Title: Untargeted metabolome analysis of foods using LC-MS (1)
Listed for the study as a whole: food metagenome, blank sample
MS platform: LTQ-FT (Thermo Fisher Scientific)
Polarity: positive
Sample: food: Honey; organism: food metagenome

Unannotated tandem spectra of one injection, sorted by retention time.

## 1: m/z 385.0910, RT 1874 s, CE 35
259.0418=9
265.0080=4
276.9637=29
294.9826=64
301.0197=5
306.8901=8
324.9819=54
330.8614=3
336.9599=4
349.0893=46
367.1943=100
376.2141=3

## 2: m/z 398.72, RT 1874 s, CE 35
205.0782=6
236.0992=3
254.2038=3
268.0220=3
279.2267=2
284.1312=3
356.7101=21
362.1757=75
363.2282=14
371.7354=17
381.3012=9
382.1493=4
389.7084=100

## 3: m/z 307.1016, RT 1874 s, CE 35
126.8365=7
145.0290=26
153.1913=4
181.0542=5
199.1506=5
208.1023=8
209.1023=7
211.0520=6
229.1634=8
235.1132=3
241.0384=7
242.9872=6
247.0693=18
253.0350=8
258.8987=5
261.0056=21
263.2946=3
271.0174=38
279.1899=5
289.1290=100
290.0102=9
298.0752=6

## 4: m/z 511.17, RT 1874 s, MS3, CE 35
171.3070=3
188.0573=2
197.0421=5
213.7386=3
229.1384=18
271.1531=11
276.0980=4
313.4535=2
324.1500=2
331.1435=30
331.9686=6
332.8168=4
349.2513=100
373.0652=4
385.2622=7
391.3087=4
444.2729=3
449.5406=3
464.0436=2
475.4160=3
493.3522=21
494.0878=3

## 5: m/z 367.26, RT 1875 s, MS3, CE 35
136.9292=7
171.0852=4
205.0394=7
229.2076=53
229.8274=3
234.4485=8
239.0403=6
242.0582=7
243.0553=6
247.1299=100
271.2182=25
276.3817=7
277.2233=6
313.2245=29
314.2394=5
331.2972=30
332.0534=24
349.3108=72
350.1466=58

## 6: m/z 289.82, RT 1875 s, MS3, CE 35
172.0903=20
224.8294=20
230.2826=100
236.3829=12
249.5650=33
272.3427=23

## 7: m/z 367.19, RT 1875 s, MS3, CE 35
222.8289=2
235.5955=3
259.2500=3
276.8121=4
288.8899=8
301.0544=13
312.8250=2
318.9038=7
330.9812=20
336.9657=6
349.0544=100

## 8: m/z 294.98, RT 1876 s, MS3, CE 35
192.9576=61
276.6344=100

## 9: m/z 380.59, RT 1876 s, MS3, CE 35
204.9652=5
219.3750=5
236.2496=10
254.0730=4
291.2346=8
315.3709=3
356.7332=92
362.2522=100
363.1920=6
372.0527=18

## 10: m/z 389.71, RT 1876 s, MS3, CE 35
144.8159=9
204.8092=2
347.7952=17
356.6587=100
362.8052=8
366.6944=2
371.8017=85
372.8254=3
374.8521=10
380.7506=85

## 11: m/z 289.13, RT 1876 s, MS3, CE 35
135.0001=9
161.3043=15
172.9591=6
188.1783=16
188.8629=20
192.9879=4
197.0345=3
201.0952=4
211.0346=20
215.0159=100
227.1518=4
229.1918=14
230.9599=12
241.0059=7
243.0933=23
245.0254=11
245.9763=4
247.1565=10
253.0479=14
259.2422=5
261.0614=52
271.1319=74

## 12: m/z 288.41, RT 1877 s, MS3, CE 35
188.2444=100

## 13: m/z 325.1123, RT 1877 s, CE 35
126.9209=2
144.8635=5
163.0208=12
216.9523=5
241.1137=4
252.8104=6
258.7669=11
268.1282=9
269.2674=10
271.0571=23
288.8505=100
307.1817=12

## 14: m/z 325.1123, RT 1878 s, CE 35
144.9014=3
162.8468=3
163.9066=10
205.1204=7
210.9294=18
218.1991=4
222.0805=4
224.0695=13
248.1962=3
258.9604=14
259.7428=11
268.0283=8
269.2678=51
270.1852=22
272.0365=17
280.1061=6
288.0921=5
289.2793=11
289.9785=100
290.9453=6
307.8269=15
317.7552=3

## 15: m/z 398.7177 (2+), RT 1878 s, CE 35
205.0756=2
236.1704=5
356.8139=10
362.1035=24
363.2618=5
371.7348=7
380.5056=100
381.2443=8
389.6840=56
592.2898=6
679.3026=4

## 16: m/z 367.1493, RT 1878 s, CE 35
229.2313=2
230.0972=6
272.2006=3
332.1674=14
350.1258=100

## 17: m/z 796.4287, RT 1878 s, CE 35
616.4425=15
634.5711=23
707.0446=11
712.6196=29
724.6967=11
742.4586=25
760.3051=41
777.9571=8
778.5684=100

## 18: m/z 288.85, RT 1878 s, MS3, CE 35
78.9859=33
96.9994=19
123.1986=7
144.8488=15
157.1003=5
162.9428=11
182.7705=4
198.8195=21
207.2253=15
211.1013=37
223.2076=15
228.9728=29
252.8866=38
259.1849=8
271.0504=100

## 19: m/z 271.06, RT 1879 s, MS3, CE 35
80.9257=25
96.7191=7
109.0836=17
112.6222=8
126.9852=21
145.1324=25
161.0030=10
181.0173=27
189.0914=19
205.2859=17
226.9740=10
235.3461=33
241.0298=100
253.1106=49

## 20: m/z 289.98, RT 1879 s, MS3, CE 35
246.4664=40
253.7946=100
271.9830=43

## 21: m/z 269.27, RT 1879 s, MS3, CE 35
150.0907=4
159.5154=2
166.9863=3
212.1626=17
213.2033=100
214.1480=15
252.4803=2
253.2768=3

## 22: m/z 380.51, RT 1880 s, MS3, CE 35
118.0503=4
187.2551=2
236.0038=2
239.1183=2
266.4546=2
275.0361=3
282.3395=2
313.1197=10
347.7086=3
353.7075=6
356.8382=76
359.5954=6
362.1523=100
362.9096=6
371.7808=62

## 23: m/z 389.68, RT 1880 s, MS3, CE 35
168.3087=3
196.3828=3
205.1736=18
213.2790=3
303.2011=3
313.2333=18
317.6775=8
347.8796=9
353.7064=4
356.7975=87
357.9758=15
366.5059=6
368.0255=8
371.7995=89
380.6898=100

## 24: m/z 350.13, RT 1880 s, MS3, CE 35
173.0471=4
174.1882=4
203.1622=4
220.0420=2
229.2857=36
230.2053=57
248.2055=3
255.1587=4
259.3756=5
260.1451=2
270.9484=8
272.1539=28
277.2562=15
303.0682=2
304.5059=3
314.1956=11
315.2354=4
320.1763=4
322.2230=4
332.1813=100
333.2164=47

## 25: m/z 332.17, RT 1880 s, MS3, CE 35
205.8791=3
225.1128=16
229.2273=22
240.1335=8
242.2011=7
253.9973=19
255.2404=14
257.9402=8
268.0621=16
269.9828=7
271.1992=12
272.1583=100
283.2592=4
284.3088=17
286.0815=25
290.2260=13
296.3551=29
297.0242=7
314.2424=47

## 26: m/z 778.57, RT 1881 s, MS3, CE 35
292.2935=2
480.4911=3
508.1906=3
615.4605=5
634.4681=7
707.8965=3
711.9905=6
712.6346=22
715.4307=2
724.5532=9
742.5254=100
760.4420=33
764.7393=10

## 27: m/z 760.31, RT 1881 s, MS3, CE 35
421.8904=4
480.2945=10
615.5654=9
643.6889=4
712.4873=25
742.4670=100

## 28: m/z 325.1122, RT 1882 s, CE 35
126.9211=2
144.8138=5
162.9441=11
216.9183=2
228.9992=2
247.0264=2
252.9651=7
258.1919=3
258.8925=12
268.1375=27
269.2113=17
271.0253=25
288.8087=100
306.9818=14

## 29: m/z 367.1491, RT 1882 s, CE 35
229.1695=9
271.0204=4
331.1445=13
349.1426=100

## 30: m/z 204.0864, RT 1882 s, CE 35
95.9554=16
97.0245=3
110.0084=2
113.8811=57
126.0190=23
127.0422=3
137.9683=27
143.9591=10
145.0170=3
149.8999=7
155.9485=18
161.9944=3
168.0074=100
186.0505=36

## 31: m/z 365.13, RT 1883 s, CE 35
144.0327=3
202.0860=2
229.1582=28
230.1818=7
247.1529=80
254.1042=2
256.1686=8
270.0848=2
271.1819=4
274.0737=10
275.2273=3
292.1599=28
311.0972=6
312.1164=2
329.1351=29
330.1452=5
347.1525=100
348.2440=7

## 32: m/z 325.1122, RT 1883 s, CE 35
121.8942=5
128.0748=7
145.0333=6
162.8638=23
163.9449=4
193.9344=6
211.1881=14
211.9725=6
213.2202=7
224.1614=27
230.1952=3
254.0711=10
259.9396=13
270.1320=6
272.0764=30
280.0355=16
289.3333=17
290.0964=56
290.9235=12
308.1096=100
313.3768=5
317.2811=14

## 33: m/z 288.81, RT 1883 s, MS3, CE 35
87.1284=21
88.8525=13
162.8610=13
168.7412=28
199.1050=28
207.0946=14
211.1464=33
229.2788=16
252.9551=25
271.0833=100

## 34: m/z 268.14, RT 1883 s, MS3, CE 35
212.0862=100
252.2984=5

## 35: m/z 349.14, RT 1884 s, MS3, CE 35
202.0562=6
219.1709=4
229.1725=71
247.1822=2
258.3456=2
259.1183=3
271.0271=17
276.0817=14
303.1459=3
313.2040=6
331.1628=100
332.1560=50

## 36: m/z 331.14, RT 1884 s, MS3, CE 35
144.2745=2
203.0912=3
212.2315=7
216.1490=2
240.2204=2
241.2280=4
249.1127=3
252.9019=8
253.7603=4
254.4855=3
267.2108=5
271.1398=100
283.0553=3
285.1255=11
295.2993=8
296.3589=7
301.1158=14
302.7290=3
313.2897=31
314.1628=3

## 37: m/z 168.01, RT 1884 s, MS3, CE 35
82.7941=2
85.2726=3
98.9491=3
109.9688=100
121.9650=16
126.0057=60
127.0674=9
138.0061=16
139.9270=2
149.8754=57

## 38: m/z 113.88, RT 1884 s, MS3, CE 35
91.4761=3
95.8883=100

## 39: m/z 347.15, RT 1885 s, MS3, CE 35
187.9046=2
210.0641=2
215.1181=8
229.1899=5
232.9672=2
237.9160=3
245.0338=6
256.2172=10
269.2204=4
270.1331=17
271.0843=2
274.2018=10
283.2257=6
287.3549=4
301.1360=17
311.1911=17
329.1789=100
330.1490=13

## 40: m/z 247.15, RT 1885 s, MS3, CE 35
144.0776=23
201.1154=4
202.1323=9
219.1184=6
229.1822=100
230.1072=14

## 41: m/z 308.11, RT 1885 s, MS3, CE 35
117.1970=5
148.5464=3
154.0223=6
159.2324=4
165.9906=9
177.9824=9
181.1043=5
183.2602=3
186.2501=6
204.1264=5
216.9942=2
220.1013=2
228.3366=10
229.3019=3
234.2188=3
250.3183=4
252.3687=3
262.1091=100
271.9692=4
280.1005=17
290.0256=12

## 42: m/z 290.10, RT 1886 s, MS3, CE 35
145.9790=26
162.8862=20
225.0409=35
228.8721=25
230.1923=37
244.2258=48
253.3882=52
254.0935=100
260.3141=45

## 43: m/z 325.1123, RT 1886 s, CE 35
126.9487=4
145.1178=4
162.9663=9
216.9860=3
247.0406=3
253.1555=7
258.1795=6
258.9754=16
268.1717=31
269.1620=16
270.9814=23
288.2337=15
288.9994=100
306.9404=16

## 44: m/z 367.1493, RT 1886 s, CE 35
229.0521=8
271.2187=5
331.1025=14
349.2486=100

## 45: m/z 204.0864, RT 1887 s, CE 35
95.9963=15
96.9294=2
113.9605=53
125.9892=23
126.9682=3
137.9114=27
144.0103=12
144.9540=2
149.8873=8
156.0087=22
167.9804=100
186.0271=36

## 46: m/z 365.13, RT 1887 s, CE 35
229.1559=33
230.1021=7
245.1364=4
247.0553=96
254.2201=3
256.1043=9
271.2508=7
274.1507=5
276.0769=4
292.1256=29
311.2077=4
319.3368=3
329.2151=31
330.1965=7
347.1195=100
348.1965=8

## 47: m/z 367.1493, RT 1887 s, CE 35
229.0083=7
230.2866=3
272.1046=2
332.2573=8
348.9663=3
350.1963=100

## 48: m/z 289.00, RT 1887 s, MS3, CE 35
117.1658=14
126.9988=68
144.9612=18
154.9804=3
181.1890=4
193.0303=4
194.7079=14
210.6655=22
223.1861=19
225.0531=16
231.2408=15
235.0986=12
241.0089=5
243.2696=56
252.9406=100
258.6903=5
261.2185=5
271.0737=83

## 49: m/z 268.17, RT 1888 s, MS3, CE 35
212.0296=100
252.1844=9

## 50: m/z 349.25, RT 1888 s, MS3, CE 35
202.0496=6
229.0989=66
247.1446=5
258.1165=2
259.0681=4
271.0712=21
276.1582=13
296.1476=4
303.1836=4
313.1322=5
331.1036=100
332.1835=50

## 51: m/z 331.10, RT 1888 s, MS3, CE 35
216.0348=3
222.2120=5
228.1104=2
229.1570=9
239.5056=4
240.3538=6
241.0951=6
250.2271=3
251.2412=2
253.1697=13
254.3256=15
258.2639=3
267.0530=11
271.1347=100
283.2382=6
283.9697=3
285.0913=10
295.2360=14
296.1088=5
301.0897=6
313.2380=37
314.2210=8

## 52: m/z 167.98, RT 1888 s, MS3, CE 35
98.8188=4
108.0323=4
108.8662=3
109.9155=100
122.0505=5
124.1509=4
125.2901=11
126.0201=82
127.0486=6
138.0513=42
139.8687=9
150.0096=61

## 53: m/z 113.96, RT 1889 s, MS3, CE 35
95.8396=100

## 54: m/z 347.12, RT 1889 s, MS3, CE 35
171.9903=4
202.2089=4
215.1710=16
217.0555=2
228.2255=5
229.1398=6
230.1472=3
244.9940=8
247.1897=2
256.1775=8
270.2003=17
271.2458=3
274.1548=10
283.2010=6
285.1266=3
286.9653=2
301.2907=12
311.0751=30
319.2001=2
329.2021=100
330.1788=12
337.6641=4

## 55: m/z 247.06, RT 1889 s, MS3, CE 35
144.1383=13
200.9107=5
202.1292=7
219.0635=4
229.1305=100
230.1427=14

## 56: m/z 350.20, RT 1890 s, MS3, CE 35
202.0245=4
203.1450=4
218.1805=2
219.8560=4
229.1094=24
230.1432=52
242.5477=2
248.3242=4
255.2306=2
259.3318=7
272.0116=14
277.1445=12
297.2336=3
314.1512=10
315.1716=4
322.3232=3
332.1852=100
333.1758=29

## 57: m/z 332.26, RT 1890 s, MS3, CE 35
180.9893=7
183.0860=5
202.7854=4
229.9447=3
232.0064=5
235.2108=3
236.0919=4
237.3196=2
240.1670=3
241.3665=9
254.2231=8
255.1003=8
256.0915=5
267.4485=3
268.0619=8
272.0814=100
286.4161=7
295.9783=3
297.2924=5
302.1237=30
314.1429=35
315.0388=10

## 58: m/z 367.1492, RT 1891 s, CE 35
229.1420=8
271.1338=3
331.2014=11
349.1524=100

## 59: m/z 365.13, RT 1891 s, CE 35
144.1289=3
229.0632=32
230.1245=4
245.1726=3
247.0696=100
254.1711=4
256.1218=10
269.2343=2
270.1462=5
271.1693=5
274.1080=5
275.0801=3
276.1728=4
283.0356=4
292.1892=36
311.2520=5
312.2093=3
319.1499=3
329.1832=33
330.2225=4
347.0927=90
348.2089=11

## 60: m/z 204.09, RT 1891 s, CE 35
83.9626=2
95.9193=16
113.9424=66
125.9387=23
137.9870=26
143.9732=7
144.9723=3
150.0428=8
156.0112=18
167.9751=100
185.9991=37

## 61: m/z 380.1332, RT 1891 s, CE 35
236.1064=18
289.9800=3
362.1606=100

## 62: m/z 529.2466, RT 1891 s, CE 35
247.2529=13
271.2500=5
293.9119=9
301.3072=3
331.2547=20
349.2667=42
354.2321=11
360.1335=4
367.1246=57
373.3732=6
391.2041=5
398.2473=11
414.0838=4
437.7239=8
445.4553=4
469.8456=15
485.3559=12
486.7429=18
501.7505=11
507.1003=4
511.2159=100
512.2431=6

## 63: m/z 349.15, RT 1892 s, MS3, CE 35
202.0782=7
219.2194=3
229.0930=81
247.1729=6
258.3336=3
259.1021=5
271.2014=24
276.1176=15
283.3256=2
303.1750=3
313.2533=6
314.1668=3
331.1459=100
332.1377=50
